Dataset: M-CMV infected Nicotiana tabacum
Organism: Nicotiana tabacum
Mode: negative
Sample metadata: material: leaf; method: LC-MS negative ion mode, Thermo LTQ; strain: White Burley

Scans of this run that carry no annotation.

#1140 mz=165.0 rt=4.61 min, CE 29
164.9 = 43, 150.0 = 10, 149.0 = 52, 148.1 = 14, 146.8 = 80, 136.9 = 100, 135.9 = 25, 133.9 = 11, 132.9 = 40, 132.0 = 9, 121.9 = 5, 120.9 = 28, 119.8 = 9, 117.8 = 15, 102.9 = 13, 101.8 = 16, 100.9 = 22, 99.9 = 9, 92.8 = 16, 92.1 = 9, 86.8 = 9, 83.9 = 8, 75.7 = 10, 74.9 = 21, 73.8 = 27, 73.0 = 7, 60.8 = 9, 59.7 = 9

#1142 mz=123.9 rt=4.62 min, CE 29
123.9 = 100, 104.8 = 6, 96.8 = 5, 95.9 = 2, 90.8 = 7, 79.8 = 40, 79.2 = 19, 61.7 = 59, 59.8 = 11

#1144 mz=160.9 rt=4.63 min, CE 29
160.9 = 22, 143.0 = 12, 142.0 = 2, 141.0 = 2, 132.7 = 63, 130.8 = 46, 129.8 = 9, 128.8 = 3, 124.9 = 4, 119.0 = 1, 117.9 = 3, 116.8 = 100, 114.8 = 13, 113.9 = 2, 112.7 = 13, 102.9 = 3, 100.8 = 39, 98.8 = 7, 96.8 = 14, 88.9 = 16, 88.2 = 2, 86.7 = 5, 86.0 = 2, 84.9 = 9, 82.9 = 11, 72.7 = 28, 70.8 = 5, 58.7 = 12

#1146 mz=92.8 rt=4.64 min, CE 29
92.7 = 100, 73.9 = 1

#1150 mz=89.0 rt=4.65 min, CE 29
88.8 = 100, 87.9 = 27

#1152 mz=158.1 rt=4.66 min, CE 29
158.0 = 100, 139.0 = 1, 112.9 = 1

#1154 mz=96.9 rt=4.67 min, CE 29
96.8 = 100, 52.7 = 3

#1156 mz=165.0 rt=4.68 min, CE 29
164.8 = 30, 148.9 = 50, 148.0 = 10, 146.9 = 84, 136.9 = 100, 135.8 = 19, 134.8 = 7, 133.8 = 7, 132.9 = 26, 131.9 = 7, 121.9 = 5, 121.0 = 18, 120.2 = 10, 118.9 = 7, 118.0 = 9, 105.8 = 5, 103.8 = 7, 102.9 = 16, 102.0 = 31, 100.9 = 17, 92.7 = 17, 91.7 = 6, 86.9 = 7, 75.8 = 9, 74.8 = 22, 73.8 = 18, 73.0 = 5, 60.8 = 7

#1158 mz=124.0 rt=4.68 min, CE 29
123.8 = 100, 106.0 = 2, 104.8 = 7, 96.9 = 6, 95.0 = 1, 93.9 = 4, 90.8 = 9, 80.9 = 3, 79.6 = 56, 61.7 = 71, 59.8 = 5, 58.9 = 1

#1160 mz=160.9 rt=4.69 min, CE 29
160.9 = 29, 142.9 = 24, 141.9 = 6, 140.9 = 3, 132.7 = 73, 130.9 = 53, 130.0 = 15, 129.0 = 6, 124.8 = 3, 117.9 = 3, 116.8 = 100, 116.0 = 17, 114.8 = 15, 113.9 = 5, 112.9 = 31, 102.8 = 5, 100.8 = 50, 98.8 = 9, 96.7 = 15, 88.9 = 29, 87.8 = 3, 86.9 = 9, 84.8 = 11, 82.8 = 14, 74.8 = 3, 72.9 = 37, 70.8 = 9, 58.7 = 12

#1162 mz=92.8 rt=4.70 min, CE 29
92.8 = 100, 73.9 = 1, 72.9 = 1, 60.9 = 1

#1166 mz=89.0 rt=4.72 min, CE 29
88.9 = 100, 87.9 = 19

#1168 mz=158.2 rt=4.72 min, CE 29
158.1 = 100, 139.0 = 1, 128.9 = 1, 114.8 = 1, 112.9 = 1

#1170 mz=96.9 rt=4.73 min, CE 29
96.8 = 100, 52.8 = 3

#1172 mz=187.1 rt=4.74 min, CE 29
186.9 = 40, 168.9 = 5, 167.8 = 2, 166.9 = 2, 147.9 = 2, 147.0 = 1, 142.0 = 10, 141.0 = 100, 124.9 = 3, 123.9 = 1

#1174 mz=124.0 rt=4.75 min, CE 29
123.8 = 100, 104.9 = 8, 104.0 = 5, 90.6 = 7, 79.5 = 56, 61.8 = 63, 59.7 = 9

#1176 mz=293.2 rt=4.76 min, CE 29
236.1 = 100, 221.2 = 33

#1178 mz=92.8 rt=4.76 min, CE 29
92.7 = 100, 73.0 = 1, 72.0 = 1

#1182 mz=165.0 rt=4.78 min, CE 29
165.0 = 60, 149.9 = 6, 148.9 = 76, 148.1 = 10, 146.9 = 90, 146.2 = 9, 136.9 = 100, 136.1 = 37, 134.9 = 11, 133.9 = 9, 133.0 = 38, 131.7 = 11, 121.9 = 7, 120.8 = 32, 119.8 = 7, 117.8 = 13, 114.6 = 13, 106.1 = 8, 102.8 = 10, 101.8 = 36, 100.8 = 15, 99.9 = 10, 92.7 = 13, 86.8 = 10, 75.8 = 9, 74.7 = 25, 73.8 = 31, 59.8 = 8

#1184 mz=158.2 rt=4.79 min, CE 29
158.0 = 100, 139.0 = 1, 114.7 = 1, 112.9 = 1

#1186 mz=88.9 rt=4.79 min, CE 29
88.7 = 100, 87.8 = 21

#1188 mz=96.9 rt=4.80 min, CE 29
96.7 = 100, 52.7 = 2

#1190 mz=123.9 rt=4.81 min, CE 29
123.9 = 100, 104.9 = 10, 96.8 = 6, 90.9 = 11, 79.5 = 42, 69.9 = 2, 61.8 = 52, 59.7 = 8

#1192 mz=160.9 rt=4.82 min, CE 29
161.1 = 22, 142.7 = 15, 142.0 = 6, 140.9 = 4, 132.9 = 53, 130.9 = 45, 130.1 = 11, 128.9 = 8, 124.9 = 2, 120.7 = 2, 117.5 = 2, 116.7 = 100, 114.9 = 13, 114.2 = 3, 112.9 = 14, 111.9 = 2, 102.7 = 6, 100.7 = 29, 98.9 = 8, 96.8 = 21, 88.7 = 28, 86.8 = 6, 84.9 = 7, 82.8 = 10, 74.8 = 5, 72.8 = 32, 70.9 = 8, 58.8 = 13

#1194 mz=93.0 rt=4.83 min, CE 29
92.8 = 100, 91.8 = 10

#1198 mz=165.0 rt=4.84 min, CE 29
164.9 = 39, 150.0 = 8, 148.9 = 54, 148.3 = 12, 147.0 = 85, 136.8 = 100, 136.0 = 22, 134.0 = 10, 132.9 = 27, 132.0 = 11, 121.9 = 6, 120.8 = 22, 119.9 = 8, 118.8 = 6, 117.9 = 8, 102.8 = 15, 101.9 = 37, 100.8 = 14, 99.9 = 8, 92.8 = 19, 90.9 = 6, 86.9 = 11, 74.8 = 22, 74.0 = 14, 73.2 = 8, 71.3 = 6, 60.8 = 7, 59.9 = 7

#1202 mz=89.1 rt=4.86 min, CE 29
88.8 = 100, 75.0 = 1

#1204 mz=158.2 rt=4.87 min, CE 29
158.1 = 100, 140.0 = 1, 139.1 = 1, 129.0 = 1, 114.9 = 3, 112.9 = 2

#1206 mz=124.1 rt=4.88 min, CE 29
123.9 = 100, 104.9 = 7, 96.7 = 9, 90.7 = 7, 80.8 = 5, 79.8 = 18, 79.2 = 9, 61.7 = 42, 59.8 = 8

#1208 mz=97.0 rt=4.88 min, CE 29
96.7 = 100, 52.7 = 2

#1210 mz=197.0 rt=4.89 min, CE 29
180.8 = 4, 179.0 = 100, 153.1 = 43

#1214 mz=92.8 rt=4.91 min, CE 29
92.7 = 100, 91.8 = 10

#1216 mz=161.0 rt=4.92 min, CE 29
161.1 = 17, 142.8 = 23, 134.0 = 3, 132.9 = 49, 131.9 = 7, 130.9 = 71, 129.8 = 9, 128.9 = 3, 124.8 = 5, 118.8 = 2, 118.0 = 6, 116.8 = 100, 114.7 = 12, 112.9 = 30, 102.8 = 6, 100.7 = 33, 98.9 = 8, 97.9 = 2, 96.9 = 11, 88.9 = 23, 86.6 = 9, 84.7 = 7, 82.9 = 9, 80.9 = 3, 74.7 = 4, 72.8 = 24, 70.7 = 9, 58.9 = 14

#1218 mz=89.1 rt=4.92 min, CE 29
88.8 = 100, 59.0 = 1

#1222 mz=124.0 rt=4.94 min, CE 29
124.0 = 100, 104.8 = 8, 103.9 = 1, 96.6 = 6, 94.9 = 1, 90.7 = 15, 87.0 = 1, 81.0 = 3, 79.7 = 25, 61.8 = 32, 61.0 = 2

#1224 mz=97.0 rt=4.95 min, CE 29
96.8 = 100, 69.0 = 1, 52.7 = 2

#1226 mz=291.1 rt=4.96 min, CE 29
273.1 = 4, 263.2 = 1, 247.0 = 4, 164.9 = 2, 160.8 = 100, 158.8 = 8, 142.9 = 7, 124.9 = 2, 112.9 = 14, 100.9 = 21, 98.8 = 3, 96.7 = 2

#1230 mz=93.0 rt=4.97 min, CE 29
92.8 = 100, 90.9 = 1, 73.9 = 1

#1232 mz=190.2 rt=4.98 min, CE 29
190.2 = 100, 189.3 = 7

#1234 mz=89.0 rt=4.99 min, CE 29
88.8 = 100, 87.9 = 16

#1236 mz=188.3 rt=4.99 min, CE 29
188.4 = 100, 170.9 = 1, 170.0 = 1, 169.1 = 2, 160.9 = 1, 158.0 = 1, 156.0 = 1, 148.8 = 1, 143.9 = 1, 143.0 = 1, 141.1 = 1, 127.8 = 1, 127.0 = 1, 125.0 = 3, 122.9 = 1, 113.9 = 1, 111.1 = 1, 97.9 = 1, 95.1 = 1, 58.9 = 1

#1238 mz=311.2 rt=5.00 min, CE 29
294.3 = 18, 293.2 = 100, 275.3 = 2, 267.3 = 1, 249.2 = 2, 212.2 = 1, 211.0 = 8, 209.1 = 1, 197.1 = 2, 193.2 = 3, 185.2 = 1, 172.1 = 2, 171.0 = 22, 155.1 = 1, 139.1 = 13

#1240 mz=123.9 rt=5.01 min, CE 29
123.8 = 100, 106.0 = 1, 104.9 = 11, 96.6 = 5, 95.9 = 1, 95.0 = 1, 93.0 = 1, 90.8 = 14, 79.6 = 25, 75.1 = 1, 61.7 = 30, 59.8 = 8

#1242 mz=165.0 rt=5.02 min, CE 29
164.9 = 36, 149.9 = 8, 149.0 = 79, 148.1 = 20, 147.0 = 100, 146.4 = 11, 136.9 = 97, 135.7 = 30, 133.7 = 12, 132.8 = 36, 131.8 = 10, 121.9 = 10, 121.0 = 25, 118.8 = 10, 117.9 = 11, 114.9 = 8, 105.1 = 8, 102.9 = 14, 101.8 = 39, 100.9 = 22, 99.9 = 9, 92.8 = 19, 86.9 = 18, 83.9 = 7, 75.8 = 9, 74.8 = 28, 73.8 = 31, 60.9 = 9

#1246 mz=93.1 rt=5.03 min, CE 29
74.0 = 22, 60.9 = 100

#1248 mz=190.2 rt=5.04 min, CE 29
190.1 = 100, 175.9 = 1, 173.0 = 3, 146.9 = 1, 145.8 = 1

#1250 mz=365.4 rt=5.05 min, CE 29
348.3 = 23, 347.3 = 100

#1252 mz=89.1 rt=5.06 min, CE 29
88.8 = 100, 71.0 = 1

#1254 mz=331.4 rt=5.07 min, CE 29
331.2 = 24, 314.2 = 22, 313.2 = 100, 295.3 = 1

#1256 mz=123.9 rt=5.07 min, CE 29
123.7 = 100, 106.1 = 2, 104.9 = 14, 90.7 = 21, 79.8 = 22, 79.2 = 11, 61.7 = 37, 59.8 = 12

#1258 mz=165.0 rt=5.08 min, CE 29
164.9 = 61, 149.8 = 14, 148.7 = 96, 146.9 = 75, 145.8 = 11, 136.9 = 100, 136.0 = 34, 133.9 = 15, 132.9 = 43, 131.8 = 9, 121.0 = 28, 120.3 = 12, 117.9 = 10, 106.9 = 6, 103.0 = 16, 101.9 = 48, 100.8 = 16, 99.9 = 6, 92.8 = 21, 91.8 = 6, 90.7 = 7, 86.7 = 11, 84.9 = 6, 84.0 = 7, 74.8 = 25, 73.7 = 25, 60.9 = 11, 59.8 = 7
